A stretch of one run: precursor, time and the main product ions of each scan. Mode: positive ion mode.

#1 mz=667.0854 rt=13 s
abundant [over 50%]: [622.0279]
low abundance [up to 15%]: [623.0296 / 540.0055]

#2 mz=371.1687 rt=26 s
abundant [over 50%]: [371.1689]
less abundant [15 to 50%]: [198.0758 / 124.0374]
low abundance [up to 15%]: [279.0406 / 219.0175 / 209.0504 / 203.0511 / 200.0450 / 191.0377 / 177.0044 / 161.0307 / 98.9764]

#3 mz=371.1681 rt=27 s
abundant [over 50%]: [371.1680]
less abundant [15 to 50%]: [198.0755]
low abundance [up to 15%]: [219.0153 / 207.0164 / 203.0535 / 200.0421 / 191.0416 / 161.0286 / 124.0396 / 106.0297]

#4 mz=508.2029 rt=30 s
abundant [over 50%]: [325.0894 / 166.0868 / 120.0806]
low abundance [up to 15%]: [326.0919 / 167.0900 / 149.0579 / 127.0395 / 121.0838]

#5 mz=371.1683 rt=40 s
abundant [over 50%]: [371.1676]
low abundance [up to 15%]: [369.1150 / 207.0513 / 206.0484]

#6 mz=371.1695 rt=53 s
abundant [over 50%]: [371.1690]
low abundance [up to 15%]: [203.0529 / 147.0444]

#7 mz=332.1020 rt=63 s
abundant [over 50%]: [133.0642]
less abundant [15 to 50%]: [149.0594 / 105.0698]
low abundance [up to 15%]: [237.0223 / 201.0083 / 169.0428 / 134.0658]

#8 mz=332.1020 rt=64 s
abundant [over 50%]: [133.0642]
less abundant [15 to 50%]: [149.0596 / 105.0708]
low abundance [up to 15%]: [237.0313 / 219.0173 / 134.0685 / 105.0334]

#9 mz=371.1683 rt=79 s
abundant [over 50%]: [371.1687]
low abundance [up to 15%]: [369.1523 / 313.1273 / 259.0749 / 237.0317 / 219.0117 / 147.0420]

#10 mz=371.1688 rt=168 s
abundant [over 50%]: [371.1678]
low abundance [up to 15%]: [369.1536 / 203.0579 / 167.0713]

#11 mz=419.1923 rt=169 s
abundant [over 50%]: [203.1067 / 137.0585]
less abundant [15 to 50%]: [221.1177 / 171.0799 / 163.0747]
low abundance [up to 15%]: [204.1098 / 188.0850 / 177.0915 / 175.0740 / 164.0793 / 161.0602 / 143.0853 / 143.0499 / 138.0615 / 131.0486]

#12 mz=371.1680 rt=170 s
abundant [over 50%]: [371.1680]
low abundance [up to 15%]: [297.4949 / 203.0533]

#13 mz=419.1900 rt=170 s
abundant [over 50%]: [203.1067 / 137.0594]
less abundant [15 to 50%]: [221.1198 / 171.0796 / 163.0766]
low abundance [up to 15%]: [204.1115 / 177.0912 / 175.0765 / 164.0757 / 161.0575 / 147.0805 / 145.0615 / 143.0852 / 138.0605 / 131.0493]

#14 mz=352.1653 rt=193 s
abundant [over 50%]: [203.0542]
less abundant [15 to 50%]: [293.1264 / 219.0178 / 152.0694 / 150.0538 / 145.0537 / 137.1341 / 135.1155 / 130.0637 / 81.0705]
low abundance [up to 15%]: [107.0497 / 95.0850]

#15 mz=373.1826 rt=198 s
abundant [over 50%]: [373.1838]
less abundant [15 to 50%]: [371.1654]
low abundance [up to 15%]: [211.1306 / 203.0509 / 133.0670 / 105.0308]

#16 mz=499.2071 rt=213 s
abundant [over 50%]: [133.0648]
low abundance [up to 15%]: [389.1465 / 335.1409 / 262.1233 / 261.1151 / 134.0678 / 105.0690]

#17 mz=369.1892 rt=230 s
abundant [over 50%]: [369.1896]
low abundance [up to 15%]: [337.1624 / 207.1361 / 203.0535 / 173.1161 / 141.0188 / 133.0640]

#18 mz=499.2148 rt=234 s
abundant [over 50%]: [499.2154]
low abundance [up to 15%]: [431.1591 / 389.1479 / 366.1100 / 365.1047 / 347.0989 / 337.1644 / 305.0847 / 279.0365 / 191.0396 / 153.1281 / 135.1189 / 107.0853]

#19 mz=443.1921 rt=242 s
abundant [over 50%]: [441.1747 / 397.1857]
low abundance [up to 15%]: [399.1960 / 398.1899 / 356.1793 / 355.1794 / 337.1616 / 289.0545 / 201.0914 / 193.1210 / 171.0807 / 147.0746 / 131.0480]

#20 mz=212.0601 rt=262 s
abundant [over 50%]: [133.0639]
less abundant [15 to 50%]: [105.0692]
low abundance [up to 15%]: [207.0318 / 205.0168 / 134.0686 / 116.9873 / 106.0734 / 103.0563 / 98.9754]

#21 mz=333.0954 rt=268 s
abundant [over 50%]: [149.0601]
low abundance [up to 15%]: [273.0740 / 150.0620 / 133.0609 / 121.0671 / 107.0498]

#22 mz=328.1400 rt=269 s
abundant [over 50%]: [149.0595]
low abundance [up to 15%]: [191.0717 / 150.0635 / 133.0646 / 121.0647 / 107.0483]

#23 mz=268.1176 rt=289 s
abundant [over 50%]: [149.0597 / 121.0638]
less abundant [15 to 50%]: [119.0487]
low abundance [up to 15%]: [150.0654 / 122.0677 / 107.0463 / 103.0545 / 93.0671 / 91.0537]

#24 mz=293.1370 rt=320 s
abundant [over 50%]: [293.1376]
less abundant [15 to 50%]: [151.1112]
low abundance [up to 15%]: [149.0588 / 133.0999 / 133.0672]

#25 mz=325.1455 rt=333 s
abundant [over 50%]: [137.0595]
less abundant [15 to 50%]: [133.0652]
low abundance [up to 15%]: [138.0609 / 122.0329 / 107.0498 / 98.9758]

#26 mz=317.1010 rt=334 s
abundant [over 50%]: [133.0649]
less abundant [15 to 50%]: [149.0607]
low abundance [up to 15%]: [151.0743 / 134.0679 / 105.0690]

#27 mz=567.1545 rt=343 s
abundant [over 50%]: [133.0645]
low abundance [up to 15%]: [175.0755 / 134.0680]

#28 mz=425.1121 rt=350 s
abundant [over 50%]: [135.0808 / 133.0648]
less abundant [15 to 50%]: [195.0887]
low abundance [up to 15%]: [209.0336 / 191.0226 / 186.2224 / 138.0670 / 134.0667 / 107.0500 / 105.0692]

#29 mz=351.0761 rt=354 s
abundant [over 50%]: [133.0647]
less abundant [15 to 50%]: [265.1222 / 265.0847 / 223.0763]
low abundance [up to 15%]: [307.1361 / 266.1249 / 237.0901 / 224.0793 / 211.0763 / 210.0693 / 171.0835 / 157.0672 / 149.0624 / 145.0663 / 135.0806 / 134.0700 / 121.0655 / 118.0845 / 107.0501]

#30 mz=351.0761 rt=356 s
abundant [over 50%]: [133.0647]
less abundant [15 to 50%]: [223.0755]
low abundance [up to 15%]: [265.1202 / 265.0872 / 237.0898 / 145.0647 / 135.0832 / 134.0665 / 118.0846 / 107.0495]

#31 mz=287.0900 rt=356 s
abundant [over 50%]: [135.0445]
less abundant [15 to 50%]: [138.0912 / 131.0491]
low abundance [up to 15%]: [201.0565 / 171.0429 / 163.0752 / 148.0522 / 133.0652 / 103.0531]

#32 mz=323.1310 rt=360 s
abundant [over 50%]: [209.1504 / 133.0652]
less abundant [15 to 50%]: [161.0607]
low abundance [up to 15%]: [321.2784 / 281.1158 / 210.1539 / 169.0626 / 135.0798 / 134.0705 / 131.0478 / 107.0482 / 105.0684]

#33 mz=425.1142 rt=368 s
abundant [over 50%]: [133.0648]
low abundance [up to 15%]: [423.1971 / 195.0887 / 134.0670]

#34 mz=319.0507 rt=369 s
abundant [over 50%]: [133.0641]
less abundant [15 to 50%]: [215.1795]
low abundance [up to 15%]: [189.1640 / 135.1158 / 134.0702 / 105.0704]

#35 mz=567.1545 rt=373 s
abundant [over 50%]: [133.0646]
less abundant [15 to 50%]: [161.0598]
low abundance [up to 15%]: [193.0855 / 191.0695 / 175.0763 / 147.0446 / 134.0676]

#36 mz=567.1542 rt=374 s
abundant [over 50%]: [133.0647]
low abundance [up to 15%]: [193.0851 / 175.0749 / 161.0595 / 147.0437 / 135.0795 / 134.0683]

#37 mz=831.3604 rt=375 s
abundant [over 50%]: [137.0594]
less abundant [15 to 50%]: [369.1700 / 215.1063 / 167.0701 / 133.0634]
low abundance [up to 15%]: [367.1525 / 335.1261 / 253.1099 / 232.1069 / 231.0995 / 219.1025 / 207.1028 / 193.0831 / 191.0723 / 177.0919 / 175.0760 / 168.0735 / 163.0773 / 163.0386 / 138.0639]

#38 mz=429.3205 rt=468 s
abundant [over 50%]: [429.3198]
low abundance [up to 15%]: [195.0895 / 134.0677 / 133.0634]

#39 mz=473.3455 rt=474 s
abundant [over 50%]: [473.3454]
low abundance [up to 15%]: [471.2416 / 135.1176 / 133.0665 / 105.0649]

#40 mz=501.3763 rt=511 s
abundant [over 50%]: [501.3769]
low abundance [up to 15%]: [133.0663]

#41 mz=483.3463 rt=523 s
abundant [over 50%]: [133.0641]
less abundant [15 to 50%]: [480.5156]
low abundance [up to 15%]: [481.5152 / 481.3100 / 175.0755 / 134.0686 / 105.0682]

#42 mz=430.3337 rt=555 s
abundant [over 50%]: [388.3218]
less abundant [15 to 50%]: [430.3326 / 389.3250 / 164.0708]
low abundance [up to 15%]: [165.0748 / 146.0593]

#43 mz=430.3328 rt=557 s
abundant [over 50%]: [388.3230 / 164.0703]
less abundant [15 to 50%]: [430.3323 / 389.3259 / 146.0599]
low abundance [up to 15%]: [390.3264 / 206.0816 / 165.0746 / 137.0583 / 118.0654]

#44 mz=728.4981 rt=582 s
abundant [over 50%]: [728.4997]
less abundant [15 to 50%]: [603.5339 / 601.5225 / 600.5048 / 599.5005]
low abundance [up to 15%]: [726.5156 / 604.5378 / 602.5222 / 599.4394 / 578.5254 / 577.5261 / 505.3379 / 447.2918 / 341.3028 / 337.2744 / 308.2976 / 264.2397 / 263.2362 / 183.0391 / 161.1340 / 148.9973 / 123.1161 / 121.1049 / 109.1018]

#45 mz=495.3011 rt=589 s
abundant [over 50%]: [495.3021]
low abundance [up to 15%]: [336.8077]

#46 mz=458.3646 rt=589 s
abundant [over 50%]: [416.3533]
less abundant [15 to 50%]: [458.3639 / 417.3573 / 164.0706]
low abundance [up to 15%]: [418.3630 / 165.0737 / 146.0595]

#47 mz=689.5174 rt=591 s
abundant [over 50%]: [689.5195]
low abundance [up to 15%]: [561.4150 / 203.0528]

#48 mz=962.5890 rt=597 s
abundant [over 50%]: [962.5902]
low abundance [up to 15%]: [800.5315 / 799.5350 / 684.3641 / 683.3619 / 682.3621 / 681.3481 / 338.2740 / 336.2614]

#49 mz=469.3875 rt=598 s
abundant [over 50%]: [469.3879]
low abundance [up to 15%]: [467.5392 / 466.5354]

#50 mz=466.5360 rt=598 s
abundant [over 50%]: [466.5353]
low abundance [up to 15%]: [242.2836 / 133.0849]

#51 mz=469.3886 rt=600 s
abundant [over 50%]: [467.5383 / 466.5371]
low abundance [up to 15%]: [469.3903]

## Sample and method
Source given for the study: food metagenome
Acquired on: maXis
This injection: method: dilution 1x; material: galangal
Project: GFOP - subsets - Qemistree
